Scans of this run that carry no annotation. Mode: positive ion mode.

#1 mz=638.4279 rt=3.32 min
638.432,999|636.302,48|621.313,61|582.280,892|581.277,129|526.217,179|525.211,50|394.091,46|393.085,56|354.191,294|353.188,231|337.022,38|301.142,244|298.129,42|297.127,49|165.031,90|59.064,87

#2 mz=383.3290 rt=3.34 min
383.331,999|366.260,459|366.204,65|354.346,70|354.209,60|341.238,38|341.226,39|338.342,694|338.221,97|337.225,98|321.333,76|321.312,84|321.188,57|313.324,37|313.288,38|313.148,135|303.300,53|301.142,424|279.092,121|205.082,103|147.114,39|59.065,73

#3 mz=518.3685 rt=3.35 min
518.373,173|492.404,131|492.347,107|492.322,38|475.299,135|457.347,46|441.314,36|419.235,61|391.284,670|381.305,227|363.167,167|315.281,53|311.311,38|311.290,49|307.110,119|279.157,77|251.057,41|193.150,47|167.036,99|163.147,54|159.064,405|149.024,999

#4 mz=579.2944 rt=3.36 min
518.396,51|518.368,78|518.310,49|492.397,179|492.339,50|475.305,63|475.281,43|441.314,55|419.227,36|400.365,44|391.287,267|381.304,216|363.173,71|311.296,44|307.111,32|301.140,999|301.080,52|279.162,50|265.257,41|167.027,32|159.065,168|149.024,219

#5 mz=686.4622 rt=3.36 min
654.342,136|637.317,999|581.269,104|525.198,32|393.087,24|391.284,53|353.188,52|279.160,22|149.024,22

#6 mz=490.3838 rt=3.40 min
490.382,76|478.389,999|478.299,28|464.371,108|455.335,147|324.322,48|324.242,20|313.273,89|284.295,146|100.112,32

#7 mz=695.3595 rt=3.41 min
695.367,999|637.505,12|637.315,516|581.278,25|581.246,31|580.537,108|525.180,11|490.382,13|478.388,75|455.339,21|353.187,17|59.063,69

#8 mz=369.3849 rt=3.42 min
369.384,999|341.311,111|341.266,48|341.219,64|341.169,79|341.119,24|341.097,160|324.329,575|281.197,34|281.187,22|281.165,48|267.266,28|247.055,23|229.152,35|229.137,35|207.092,103|206.091,23|205.085,25|151.030,512|150.028,363|149.023,247|101.061,26

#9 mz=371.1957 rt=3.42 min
369.385,999|369.311,30|369.240,30|369.125,30|352.240,22|341.356,53|341.298,39|341.266,43|341.112,60|341.090,144|324.328,806|301.150,27|281.199,26|281.167,26|207.092,73|206.090,30|151.027,131|150.029,136|149.026,101|147.065,47|129.055,85|59.063,236

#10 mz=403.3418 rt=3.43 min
403.344,301|385.331,639|371.393,99|371.370,44|371.315,83|371.278,44|371.221,143|371.202,238|369.385,999|369.294,116|352.247,71|341.306,39|341.294,48|341.267,60|341.093,46|324.351,65|324.328,771|206.084,44|151.032,121|150.032,84|101.064,50|59.066,89

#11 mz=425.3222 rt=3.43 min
425.325,999|403.373,26|403.353,59|403.333,75|403.223,41|385.333,371|371.405,20|371.379,20|371.330,21|371.307,18|371.282,16|371.251,16|371.209,48|369.385,304|369.288,26|341.089,49|324.331,315|281.163,31|239.147,34|207.097,17|150.028,32|149.025,21

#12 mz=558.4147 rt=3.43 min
558.406,41|425.325,999|425.190,33|403.345,65|403.320,32|385.357,49|385.330,298|371.384,29|369.384,241|369.301,23|369.226,32|369.191,21|369.175,21|341.369,27|341.098,24|326.335,35|324.325,242|259.160,24|59.063,22

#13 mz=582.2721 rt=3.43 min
582.277,168|565.247,828|558.421,135|558.361,34|541.406,41|509.192,270|453.123,40|425.385,30|425.325,999|403.398,73|403.338,110|403.228,78|385.333,280|371.396,64|371.296,32|369.385,276|341.089,40|324.324,185|297.119,32|279.117,103|223.052,92|215.147,75

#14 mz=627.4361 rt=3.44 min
582.532,27|582.500,65|582.305,37|582.273,159|565.251,999|558.450,131|558.379,44|509.187,319|453.134,66|425.426,35|425.326,621|413.280,48|403.355,132|385.341,128|385.324,74|369.383,193|324.340,30|324.321,78|305.241,30|279.122,94|223.053,145|59.063,83

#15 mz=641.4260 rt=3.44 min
627.440,506|627.314,78|582.499,104|582.456,61|582.269,257|565.251,999|558.431,185|558.401,81|509.184,423|453.119,218|425.324,899|425.295,81|397.052,97|385.327,237|371.390,60|369.389,393|324.326,154|279.117,157|223.051,140|219.172,231|215.142,69|59.065,73

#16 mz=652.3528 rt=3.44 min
652.350,226|641.537,193|641.442,102|641.412,80|627.454,379|627.400,87|582.490,117|582.279,178|565.289,81|565.250,999|558.434,169|509.190,301|453.125,149|425.329,614|403.354,143|385.327,158|371.191,84|369.382,157|324.324,154|223.052,95|219.174,413|88.113,168

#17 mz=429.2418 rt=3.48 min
429.243,430|416.378,112|416.344,52|416.308,22|416.266,48|399.346,27|396.385,25|396.255,109|363.319,30|353.330,21|337.228,37|337.207,54|301.139,999|149.022,30|59.063,38

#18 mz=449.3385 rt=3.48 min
449.339,342|429.238,153|416.381,33|416.279,26|301.141,179|59.063,999

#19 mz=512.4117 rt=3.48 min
512.413,119|449.337,999|449.238,20|429.339,23|429.312,30|429.280,40|429.238,308|416.367,52|416.274,28|396.278,34|396.249,22|337.213,23|327.201,49|301.170,30|301.142,250|133.089,34

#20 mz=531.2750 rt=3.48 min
531.268,485|512.461,26|512.406,214|512.342,133|512.254,72|449.337,999|429.312,37|429.245,275|416.376,37|416.362,36|411.189,77|397.196,64|337.207,29|327.206,56|307.122,36|301.143,294|243.100,68|135.080,29|133.065,206|119.085,854|117.071,31|59.062,25

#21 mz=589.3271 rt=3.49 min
589.324,885|548.431,61|548.383,71|548.296,32|531.274,999|512.412,78|512.353,81|449.338,595|429.240,189|416.375,47|411.177,94|397.209,89|397.188,47|327.200,47|307.118,56|301.138,123|263.128,55|243.099,42|235.150,39|133.066,85|119.087,64|59.063,552

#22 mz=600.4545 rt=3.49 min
600.453,246|589.495,40|589.323,999|583.407,45|548.453,56|548.373,68|531.412,53|531.393,57|531.278,647|512.389,41|512.352,56|453.366,39|449.335,395|429.243,70|429.222,53|425.332,36|416.362,46|415.266,30|397.206,49|327.193,37|301.145,84|133.085,44

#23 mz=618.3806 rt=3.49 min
618.376,175|600.442,446|600.363,49|589.467,122|589.329,999|531.378,49|531.275,652|512.413,88|512.339,40|453.360,121|449.337,341|429.231,128|425.332,49|415.260,46|411.184,61|397.194,78|327.184,48|307.115,52|301.139,43|263.129,58|177.110,49|88.112,98

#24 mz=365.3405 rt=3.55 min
350.341,729|350.277,75|350.175,56|338.343,999|338.299,44|338.221,208|338.139,48|333.294,95|321.323,119|321.188,68|310.308,331|303.308,54|293.279,40|293.189,151|261.109,45|256.266,83|250.163,32|226.216,36|151.104,33|151.094,37|149.021,70|109.101,102

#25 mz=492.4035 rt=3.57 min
492.407,343|475.300,302|464.378,425|464.324,165|447.389,50|447.287,344|429.377,146|419.235,160|366.333,94|366.263,422|365.328,82|365.131,55|363.167,171|350.345,86|338.345,218|310.317,68|307.106,88|279.096,46|251.046,56|181.029,78|165.089,83|102.129,999

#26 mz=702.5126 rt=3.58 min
702.516,202|691.422,248|492.402,42|475.297,26|424.349,21|413.266,999|301.141,303|177.091,39

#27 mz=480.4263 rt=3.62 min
463.400,37|423.343,999|383.333,164|301.144,27|167.993,45|89.117,31|88.113,67

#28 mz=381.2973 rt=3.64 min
381.298,999|376.337,60|376.231,11|359.372,39|359.313,340|359.206,41|352.256,15|352.202,10|344.066,10|342.095,12|341.305,484|301.148,10|285.280,30|267.269,121|249.259,11|102.129,31

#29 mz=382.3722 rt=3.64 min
380.092,25|376.340,190|365.243,57|365.205,33|364.312,33|359.372,113|359.316,755|359.209,91|359.171,48|352.359,51|352.265,32|347.239,34|341.304,999|335.301,31|285.272,42|267.267,266|261.165,28|231.155,35|115.077,61|102.129,25|87.046,41|59.056,61

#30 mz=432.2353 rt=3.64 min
415.214,88|382.300,371|382.267,31|382.238,34|381.296,999|359.366,26|359.317,159|341.306,280|267.268,60|135.079,42|119.087,91

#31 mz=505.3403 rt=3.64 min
505.336,181|432.361,85|432.299,31|432.258,82|415.239,24|415.209,158|382.299,465|382.265,43|382.226,24|381.298,999|376.333,64|359.371,27|359.313,155|341.301,302|285.280,34|267.268,76|231.160,22|135.079,36|133.078,24|119.084,21|59.063,197

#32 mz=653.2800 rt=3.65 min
653.279,999|636.330,324|597.218,243|580.269,76|541.160,121|524.217,25|505.342,176|485.097,18|432.328,17|432.261,27|415.217,30|409.061,15|382.304,134|382.247,23|381.297,390|376.350,15|359.314,52|359.204,14|341.309,102|329.099,36|285.285,15|267.268,16

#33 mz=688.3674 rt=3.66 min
688.368,24|670.307,158|653.282,999|636.332,27|597.214,296|541.159,116

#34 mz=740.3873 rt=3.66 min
740.394,413|688.520,83|688.381,52|671.340,25|670.310,172|653.280,999|597.220,244|541.155,95|393.293,21|392.287,30|391.281,27|88.113,79

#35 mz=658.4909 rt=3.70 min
658.491,357|652.446,28|652.354,161|635.320,999|579.264,188|523.199,83|467.144,30|457.338,32|457.288,67|413.265,473|401.220,38|301.145,33|219.169,21|177.091,116

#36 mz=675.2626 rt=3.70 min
675.264,400|658.492,747|658.311,485|652.425,27|652.361,136|635.326,999|623.435,27|579.260,165|523.197,118|467.143,30|459.260,28|457.336,37|457.289,80|413.267,421|407.149,33|401.227,42|397.289,32|301.137,26|285.305,30|284.307,28|284.292,40|177.092,165

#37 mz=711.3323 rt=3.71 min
711.338,497|675.579,44|675.537,48|675.465,205|675.421,46|675.350,63|675.267,895|658.489,738|658.334,111|658.304,408|652.387,60|652.352,92|635.327,999|579.272,183|523.217,81|413.271,377|397.294,66|338.350,46|285.298,75|284.293,126|177.092,45|59.064,163

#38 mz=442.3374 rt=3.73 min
442.343,331|429.336,78|429.239,999|429.196,79|425.352,91|425.322,189|425.299,148|360.368,60|360.320,303|360.293,700|360.221,90|343.263,109|322.312,85|301.140,81|233.174,100|201.160,59|175.144,67|163.077,206|155.031,79|149.023,273|88.112,70|59.053,62

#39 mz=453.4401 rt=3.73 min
442.339,438|442.289,55|436.376,72|429.348,54|429.322,63|429.245,999|425.387,72|425.310,445|407.245,57|393.333,90|360.329,149|360.320,65|360.290,649|343.249,88|327.288,55|293.226,59|225.171,65|175.133,127|173.137,57|163.074,115|149.023,64|59.062,104

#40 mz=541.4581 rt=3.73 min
524.404,335|453.394,108|453.348,144|442.365,94|442.335,618|429.370,78|429.241,930|425.314,725|383.352,111|360.288,999|343.257,85|343.154,122|322.191,85|271.124,78|253.105,144|241.163,84|239.161,94|192.110,122|191.104,187|185.134,104|175.131,95|163.074,85

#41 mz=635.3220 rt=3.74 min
635.325,136|579.538,59|579.284,184|541.440,75|541.355,21|524.408,37|523.213,30|429.237,42|425.316,22|360.290,30|301.141,999

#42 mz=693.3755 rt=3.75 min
693.375,114|676.340,42|635.477,62|635.446,114|635.327,372|579.526,101|579.426,46|579.392,41|579.372,44|579.275,366|541.438,84|524.399,102|523.200,59|442.342,50|429.250,69|415.277,199|414.272,240|413.268,103|360.294,78|302.145,88|301.142,999|59.062,35

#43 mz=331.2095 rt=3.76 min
331.212,179|314.153,34|310.310,999|293.195,100|293.173,26|150.025,33|149.023,64|92.056,25

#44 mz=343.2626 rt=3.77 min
331.332,24|331.214,355|314.160,26|310.311,999|310.240,33|310.221,35|309.341,31|302.149,48|293.222,22|293.203,77|293.175,87|206.094,29|163.076,57|161.136,23|150.027,24|149.024,94

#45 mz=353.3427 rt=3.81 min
353.346,108|350.342,999|350.241,26|350.212,20|336.327,210|336.231,33|336.128,79|319.293,101|301.296,23|168.147,22|151.093,24|135.113,30|127.086,21|75.101,31|74.099,60

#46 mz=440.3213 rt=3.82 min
423.386,130|423.254,125|405.383,96|366.263,999|366.215,62|366.134,119|353.349,60|353.303,183|353.268,51|353.239,55|353.183,61|350.364,50|350.341,286|336.321,85|336.128,63|319.297,82|279.092,196|231.161,59|203.128,58|198.989,47|170.082,103|59.058,45

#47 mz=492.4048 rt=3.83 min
492.406,393|475.312,93|475.291,112|440.360,69|440.322,117|440.301,145|440.276,106|423.380,39|419.231,106|405.374,62|366.262,350|366.213,55|366.148,44|363.173,143|353.295,62|353.266,47|350.348,85|350.332,43|307.108,43|279.094,73|170.083,37|102.128,999

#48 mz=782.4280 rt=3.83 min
782.426,999|764.498,13|546.264,16|492.407,190|492.330,19|475.301,121|440.463,15|440.326,31|440.296,70|423.396,13|419.251,20|419.231,14|413.261,13|391.292,28|368.150,12|366.263,87|363.172,79|353.307,12|350.343,36|336.332,14|307.118,29|149.023,14

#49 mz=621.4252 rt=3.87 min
621.424,999|418.370,75|418.323,29|418.259,58|418.173,27|401.350,25|400.342,12|395.131,13|383.314,78|377.141,12|338.341,319|338.217,35|321.324,23|321.309,30|313.267,21|312.324,182|311.285,13|303.303,24|295.219,14|256.264,15|251.238,12|59.063,144

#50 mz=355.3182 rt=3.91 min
338.344,999|338.226,76|337.351,27|329.255,22|329.194,445|329.156,98|329.008,50|321.316,110|312.328,201|312.294,24|311.294,45|303.303,88|255.136,21|251.007,20|199.075,24|174.993,21|163.149,24|149.133,30|135.117,32|128.109,24

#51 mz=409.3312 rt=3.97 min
409.328,999|392.293,276|391.374,23|280.170,72|280.151,19|279.170,25|279.147,25|251.182,27|214.168,22|196.126,37|172.110,30|168.037,47|167.038,131|151.093,14|150.028,333|149.023,681|127.104,17|121.030,21|114.135,16|71.089,22|59.064,32|57.076,35

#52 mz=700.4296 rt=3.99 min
700.427,999|695.567,15|695.474,517|695.361,133|678.447,308|665.498,14|659.292,14|622.401,39|622.372,18|580.535,237|537.362,45|482.271,29|460.284,23|430.390,300|404.212,16|399.245,13|297.278,34|264.098,27|242.112,46|219.174,629

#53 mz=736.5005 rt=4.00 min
736.497,568|713.481,350|713.409,37|700.528,120|700.430,999|695.534,50|695.472,206|695.360,86|678.454,75|678.427,49|622.390,30|580.540,135|528.290,49|528.261,61|482.277,31|472.208,61|435.335,22|430.385,58|413.272,38|219.175,185|163.115,44|59.063,73

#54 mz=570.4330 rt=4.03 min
570.439,827|440.341,668|440.301,674|423.393,66|423.327,192|423.253,108|405.370,213|405.291,67|371.201,61|347.254,64|324.326,999|324.241,156|324.211,72|307.203,72|303.287,784|289.199,52|279.161,54|203.131,62|198.995,49|177.092,663|170.082,55|133.067,82

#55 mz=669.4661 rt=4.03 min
652.384,31|596.364,140|570.428,605|570.376,114|570.324,57|553.460,62|440.340,252|440.290,225|423.381,65|423.320,40|423.254,38|405.369,48|371.202,49|324.327,266|324.221,60|307.208,35|303.289,255|279.154,30|279.093,37|219.174,999|177.091,302|59.063,83

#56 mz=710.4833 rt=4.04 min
710.479,636|669.576,57|669.544,74|669.477,860|669.366,113|669.324,61|652.482,34|596.388,41|596.354,102|570.435,399|570.387,73|440.348,77|440.318,51|440.290,89|423.382,34|423.309,36|413.276,40|324.326,117|303.291,124|219.174,999|177.095,43|59.063,98

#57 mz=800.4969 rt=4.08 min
800.496,799|413.265,21|409.322,23|393.291,118|392.286,208|391.284,146|326.341,999|326.256,27|325.326,40|309.227,192|256.263,86|167.034,23|150.028,28|149.023,78|59.063,64

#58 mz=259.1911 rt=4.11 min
242.188,59|242.140,176|236.087,48|224.181,47|218.071,83|217.114,83|217.055,46|214.148,46|200.126,80|199.046,168|199.032,106|194.034,341|176.023,999|169.045,73|158.011,359|157.133,47|157.107,63|133.092,58|131.084,43|98.975,169|88.112,41|59.064,164

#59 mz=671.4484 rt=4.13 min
393.299,999|301.143,140

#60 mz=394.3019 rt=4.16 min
394.301,192|388.356,39|388.331,28|388.236,22|371.315,999|371.215,22|369.337,21|357.302,30|301.142,284|259.190,245|241.180,152|195.122,31|152.033,22|151.029,46|150.027,45|149.024,33|147.065,133|129.056,26

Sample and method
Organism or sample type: Mus musculus
Sample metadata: genotype: ABCA1/ABCG1 double knockout, macrophage specific (LysM Cre); material: retinal tissue; time: 1 year old; method: QTOF positive mode; sex: female
Data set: Metabolomics Workbench ST000681 - GNPS - Retinal tissue knockout to study efflux of cholesterol (AGCA1/G1 double KO - TY and LysM cre)
